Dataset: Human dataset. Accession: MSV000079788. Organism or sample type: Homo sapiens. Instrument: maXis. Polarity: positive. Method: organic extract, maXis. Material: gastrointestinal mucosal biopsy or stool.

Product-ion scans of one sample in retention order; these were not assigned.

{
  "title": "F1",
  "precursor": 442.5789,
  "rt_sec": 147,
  "peakList": {"129.100": 100, "185.051": 99, "143.114": 84, "158.089": 70, "175.114": 68, "169.093": 58, "195.036": 53, "141.099": 49, "230.145": 48, "202.076": 42, "183.107": 42, "185.121": 41, "238.116": 34, "230.068": 34, "271.171": 34, "115.081": 34, "213.045": 32, "439.253": 32, "280.122": 32, "171.109": 31, "211.138": 30, "110.070": 30}
}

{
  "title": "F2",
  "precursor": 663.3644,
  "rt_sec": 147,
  "peakList": {"230.071": 100, "343.155": 35, "175.116": 35, "663.366": 33, "129.098": 30, "242.143": 29, "456.280": 28, "299.162": 27, "202.075": 26, "212.132": 24, "622.020": 24, "457.279": 21, "286.113": 19, "355.154": 19, "213.045": 19, "489.181": 19, "602.009": 18, "225.069": 17, "484.282": 15, "132.104": 15, "341.149": 14, "176.116": 14}
}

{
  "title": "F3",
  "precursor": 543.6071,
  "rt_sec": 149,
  "peakList": {"226.152": 100, "156.073": 78, "129.101": 59, "284.120": 50, "110.069": 43, "213.083": 43, "287.133": 42, "227.108": 35, "171.109": 35, "143.115": 32, "185.089": 32, "286.136": 31, "471.318": 31, "201.122": 29, "183.108": 28, "325.220": 28, "159.073": 27, "161.088": 26, "173.054": 23, "130.085": 22, "197.125": 21, "127.048": 20}
}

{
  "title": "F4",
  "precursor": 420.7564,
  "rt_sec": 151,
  "peakList": {"284.119": 100, "155.078": 85, "199.177": 47, "218.146": 30, "256.124": 28, "147.109": 25, "397.201": 24, "129.099": 22, "307.672": 21, "187.067": 20, "130.084": 17, "369.206": 17, "300.150": 15, "127.084": 15, "331.228": 12, "285.123": 11, "159.074": 10, "197.125": 8, "102.053": 8, "215.135": 8, "156.082": 7, "227.170": 6}
}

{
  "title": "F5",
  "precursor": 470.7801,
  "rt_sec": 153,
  "peakList": {"129.098": 100, "230.142": 77, "300.180": 50, "169.091": 37, "131.113": 26, "168.072": 25, "186.081": 25, "143.113": 23, "428.271": 21, "141.097": 20, "299.161": 20, "254.142": 20, "130.100": 18, "225.115": 17, "158.086": 16, "242.139": 16, "208.091": 15, "186.118": 15, "171.109": 14, "169.054": 13, "383.184": 12, "272.152": 12}
}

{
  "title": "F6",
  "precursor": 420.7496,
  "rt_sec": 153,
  "peakList": {"284.115": 100, "155.076": 80, "199.173": 52, "218.144": 36, "397.195": 25, "147.108": 24, "127.081": 23, "129.098": 23, "256.119": 21, "300.146": 20, "187.066": 19, "285.118": 17, "331.219": 15, "369.203": 12, "272.157": 11, "307.671": 10, "227.165": 10, "200.134": 10, "159.071": 9, "130.082": 9, "215.131": 9, "251.142": 8}
}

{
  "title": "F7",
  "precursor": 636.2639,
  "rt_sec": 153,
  "peakList": {"260.098": 100, "203.078": 69, "264.092": 69, "175.085": 38, "345.184": 35, "302.143": 32, "143.113": 29, "104.049": 20, "127.082": 19, "261.103": 17, "155.075": 17, "247.067": 17, "284.113": 15, "298.107": 13, "173.085": 13, "129.097": 12, "373.178": 12, "133.055": 11, "260.134": 11, "476.217": 11, "120.082": 11, "215.087": 11}
}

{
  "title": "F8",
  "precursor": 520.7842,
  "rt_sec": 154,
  "peakList": {"127.082": 100, "155.076": 80, "169.127": 54, "413.187": 48, "197.121": 37, "217.074": 37, "248.151": 35, "284.149": 30, "330.153": 26, "395.177": 17, "498.274": 17, "298.128": 16, "252.123": 13, "189.079": 11, "385.193": 11, "147.107": 11, "414.189": 11, "215.131": 11, "187.100": 9, "266.140": 9, "128.084": 9, "129.097": 8}
}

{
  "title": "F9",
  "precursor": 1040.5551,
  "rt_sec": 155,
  "peakList": {"1040.554": 100, "680.335": 14, "793.416": 9, "361.224": 9, "567.246": 9, "155.078": 8, "690.376": 6, "252.126": 6, "510.237": 6, "248.153": 5, "351.190": 5, "294.170": 5, "681.339": 5, "852.395": 5, "894.466": 5, "1022.547": 5, "323.189": 5, "433.160": 5, "474.314": 5, "663.339": 5, "872.023": 4, "833.294": 4}
}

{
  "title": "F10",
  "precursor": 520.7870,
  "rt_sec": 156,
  "peakList": {"127.082": 100, "169.128": 60, "155.077": 52, "413.188": 41, "217.075": 32, "248.153": 32, "197.122": 30, "284.152": 22, "330.157": 15, "271.106": 14, "498.274": 13, "361.230": 13, "243.124": 12, "266.141": 11, "252.126": 10, "414.193": 10, "199.173": 10, "187.101": 9, "395.178": 9, "201.115": 9, "129.098": 9, "128.085": 9}
}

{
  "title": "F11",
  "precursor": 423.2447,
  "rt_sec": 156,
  "peakList": {"173.122": 100, "201.116": 91, "272.151": 74, "129.098": 54, "147.108": 47, "145.056": 33, "260.188": 32, "130.082": 27, "174.126": 24, "117.062": 21, "157.128": 20, "256.158": 19, "343.187": 16, "402.258": 16, "185.123": 16, "331.220": 15, "216.125": 14, "110.066": 14, "226.112": 13, "157.092": 13, "325.175": 13, "254.141": 12}
}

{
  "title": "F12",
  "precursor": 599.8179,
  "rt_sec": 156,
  "peakList": {"492.274": 100, "127.083": 80, "155.076": 66, "492.779": 64, "141.061": 62, "526.269": 62, "248.153": 57, "413.191": 56, "169.127": 54, "198.080": 50, "120.076": 46, "143.113": 44, "240.089": 44, "330.155": 42, "129.098": 40, "147.107": 36, "441.259": 34, "197.120": 33, "217.073": 33, "159.070": 30, "130.080": 28, "284.153": 27}
}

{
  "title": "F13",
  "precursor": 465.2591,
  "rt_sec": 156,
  "peakList": {"215.132": 100, "197.122": 81, "446.258": 56, "140.067": 51, "173.087": 49, "458.292": 46, "175.113": 43, "239.143": 42, "271.168": 41, "101.067": 40, "170.113": 35, "185.089": 34, "288.193": 33, "129.098": 33, "129.062": 29, "274.178": 29, "387.255": 28, "212.095": 26, "283.128": 26, "353.165": 26, "354.199": 25, "289.196": 25}
}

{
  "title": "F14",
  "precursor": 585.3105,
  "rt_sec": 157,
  "peakList": {"129.098": 100, "230.069": 76, "326.157": 56, "181.079": 45, "159.071": 45, "186.115": 44, "120.078": 43, "157.093": 40, "557.996": 37, "295.147": 36, "139.000": 35, "300.183": 35, "171.068": 34, "357.165": 33, "230.142": 33, "147.108": 32, "171.108": 32, "470.236": 32, "243.125": 32, "298.131": 32, "213.074": 31, "155.075": 31}
}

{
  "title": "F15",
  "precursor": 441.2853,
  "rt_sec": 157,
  "peakList": {"244.160": 100, "171.108": 46, "284.190": 33, "299.165": 32, "143.114": 30, "200.098": 28, "131.115": 25, "242.145": 23, "147.109": 23, "172.106": 21, "129.099": 19, "155.078": 17, "226.149": 16, "412.246": 16, "245.163": 15, "357.240": 15, "313.180": 15, "281.155": 14, "182.088": 13, "208.093": 11, "130.083": 10, "225.117": 10}
}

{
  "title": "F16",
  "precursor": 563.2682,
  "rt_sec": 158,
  "peakList": {"159.074": 100, "110.069": 81, "187.069": 60, "370.162": 42, "237.132": 40, "216.093": 37, "441.197": 37, "300.148": 34, "287.127": 33, "129.099": 29, "209.098": 28, "215.134": 27, "300.110": 27, "308.165": 23, "192.073": 23, "141.063": 22, "181.107": 20, "242.142": 20, "209.136": 19, "226.077": 19, "217.097": 19, "187.104": 18}
}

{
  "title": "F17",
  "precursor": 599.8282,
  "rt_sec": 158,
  "peakList": {"244.159": 100, "120.078": 43, "493.286": 39, "215.133": 34, "155.079": 32, "311.136": 32, "136.073": 31, "143.115": 31, "229.147": 28, "226.154": 27, "215.093": 27, "261.151": 25, "104.051": 25, "187.139": 25, "171.108": 25, "185.092": 23, "130.106": 22, "217.115": 21, "492.282": 21, "147.106": 20, "159.076": 20, "166.054": 20}
}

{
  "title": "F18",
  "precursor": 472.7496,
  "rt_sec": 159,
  "peakList": {"428.242": 100, "169.126": 56, "175.112": 35, "242.140": 32, "231.102": 26, "120.075": 21, "411.217": 21, "248.129": 20, "197.120": 19, "429.247": 19, "143.112": 18, "232.131": 17, "101.066": 17, "186.082": 15, "331.194": 14, "215.105": 14, "172.101": 13, "245.119": 13, "158.086": 13, "217.123": 12, "254.140": 12, "171.106": 12}
}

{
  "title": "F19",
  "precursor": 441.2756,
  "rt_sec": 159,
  "peakList": {"244.154": 100, "171.104": 50, "172.101": 32, "299.158": 30, "147.105": 29, "284.183": 22, "245.160": 22, "129.096": 21, "281.150": 20, "131.113": 18, "313.171": 16, "182.084": 15, "120.077": 14, "143.111": 14, "254.136": 12, "226.146": 12, "375.724": 11, "227.169": 11, "181.077": 10, "242.175": 10, "136.066": 10, "157.126": 10}
}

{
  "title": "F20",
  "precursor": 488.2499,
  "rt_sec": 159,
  "peakList": {"201.115": 100, "242.140": 60, "197.120": 49, "243.124": 39, "202.119": 27, "101.065": 25, "132.094": 21, "229.109": 18, "129.096": 17, "156.094": 16, "136.070": 16, "120.076": 14, "246.133": 14, "196.135": 14, "328.683": 13, "183.104": 13, "260.146": 13, "244.134": 12, "141.098": 11, "383.204": 10, "157.124": 10, "115.044": 9}
}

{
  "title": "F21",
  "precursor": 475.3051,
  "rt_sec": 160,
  "peakList": {"428.243": 100, "169.125": 91, "475.305": 68, "175.111": 39, "197.119": 37, "331.195": 37, "242.140": 37, "411.217": 35, "231.104": 34, "232.131": 33, "429.245": 32, "129.096": 31, "230.116": 29, "203.107": 27, "120.074": 27, "314.171": 27, "215.127": 26, "143.113": 26, "131.112": 26, "215.102": 24, "276.122": 22, "248.129": 21}
}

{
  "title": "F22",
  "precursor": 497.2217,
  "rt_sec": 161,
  "peakList": {"251.111": 100, "206.091": 37, "279.104": 27, "233.155": 22, "120.076": 20, "252.113": 13, "219.124": 12, "104.048": 10, "130.059": 8, "261.149": 8, "280.107": 6, "253.107": 5, "132.076": 4, "158.091": 4, "121.077": 3, "207.094": 3, "106.045": 3, "203.109": 3, "208.090": 2, "201.116": 2, "156.006": 2, "181.073": 2}
}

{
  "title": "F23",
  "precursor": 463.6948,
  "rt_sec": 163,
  "peakList": {"237.117": 100, "136.073": 79, "120.077": 61, "235.112": 48, "110.068": 48, "418.160": 40, "207.119": 32, "285.130": 31, "192.098": 30, "193.093": 27, "257.135": 27, "382.176": 23, "166.056": 20, "174.086": 20, "156.011": 19, "428.148": 18, "111.069": 16, "135.066": 15, "91.052": 14, "162.053": 14, "162.099": 13, "212.112": 13}
}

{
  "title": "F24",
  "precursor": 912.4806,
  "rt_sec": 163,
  "peakList": {"912.477": 100, "680.344": 73, "793.423": 71, "252.129": 55, "624.937": 50, "626.933": 45, "567.263": 44, "294.175": 34, "681.350": 33, "155.078": 30, "351.196": 30, "323.200": 29, "438.224": 27, "794.430": 24, "625.935": 24, "628.933": 24, "330.156": 23, "622.935": 21, "652.351": 20, "549.252": 20, "765.430": 20, "487.946": 18}
}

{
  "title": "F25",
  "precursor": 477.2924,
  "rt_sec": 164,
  "peakList": {"284.116": 100, "199.175": 95, "155.077": 60, "227.169": 43, "397.196": 37, "218.143": 21, "147.109": 18, "369.203": 17, "331.224": 15, "256.121": 14, "300.148": 14, "200.178": 12, "129.098": 11, "468.231": 11, "187.066": 10, "307.670": 10, "285.119": 10, "127.082": 9, "440.236": 9, "130.083": 8, "355.152": 7, "215.133": 7}
}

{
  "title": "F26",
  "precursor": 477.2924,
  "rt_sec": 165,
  "peakList": {"199.175": 100, "284.116": 71, "155.077": 57, "227.170": 31, "397.194": 29, "147.108": 19, "218.144": 19, "129.098": 18, "130.081": 15, "127.083": 14, "369.203": 13, "200.179": 12, "256.122": 12, "279.113": 11, "331.225": 11, "468.235": 10, "285.116": 10, "307.669": 9, "183.147": 9, "440.237": 9, "300.149": 8, "187.067": 8}
}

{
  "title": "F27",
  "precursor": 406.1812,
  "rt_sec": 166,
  "peakList": {"237.117": 100, "136.072": 96, "110.068": 92, "303.138": 62, "120.077": 58, "235.112": 55, "192.096": 51, "166.055": 36, "207.118": 33, "174.088": 29, "400.186": 23, "135.064": 21, "156.073": 19, "162.098": 19, "313.120": 18, "137.075": 17, "212.113": 16, "236.116": 16, "285.126": 15, "217.127": 14, "382.176": 14, "193.092": 13}
}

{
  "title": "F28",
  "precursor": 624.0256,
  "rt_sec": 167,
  "peakList": {"622.022": 100, "540.000": 12, "477.983": 5, "558.010": 4, "393.966": 3, "475.989": 3, "624.025": 2, "455.981": 2, "413.971": 2, "415.967": 2}
}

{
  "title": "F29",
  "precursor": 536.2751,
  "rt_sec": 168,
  "peakList": {"251.118": 100, "120.079": 67, "206.097": 54, "446.255": 46, "248.157": 34, "279.113": 22, "104.051": 20, "252.121": 18, "349.204": 17, "282.140": 16, "181.095": 15, "233.162": 14, "147.111": 12, "171.111": 12, "199.106": 11, "359.187": 11, "207.107": 11, "447.257": 11, "129.100": 10, "230.148": 10, "132.079": 9, "130.083": 9}
}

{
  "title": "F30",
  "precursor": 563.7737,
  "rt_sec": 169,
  "peakList": {"207.110": 100, "120.079": 31, "235.104": 23, "175.117": 18, "208.113": 14, "162.089": 14, "230.074": 11, "451.223": 10, "329.140": 10, "269.122": 7, "277.115": 6, "116.068": 6, "144.079": 6, "121.084": 6, "201.121": 5, "434.198": 5, "343.157": 5, "219.146": 5, "202.078": 5, "287.131": 4, "249.119": 4, "237.119": 4}
}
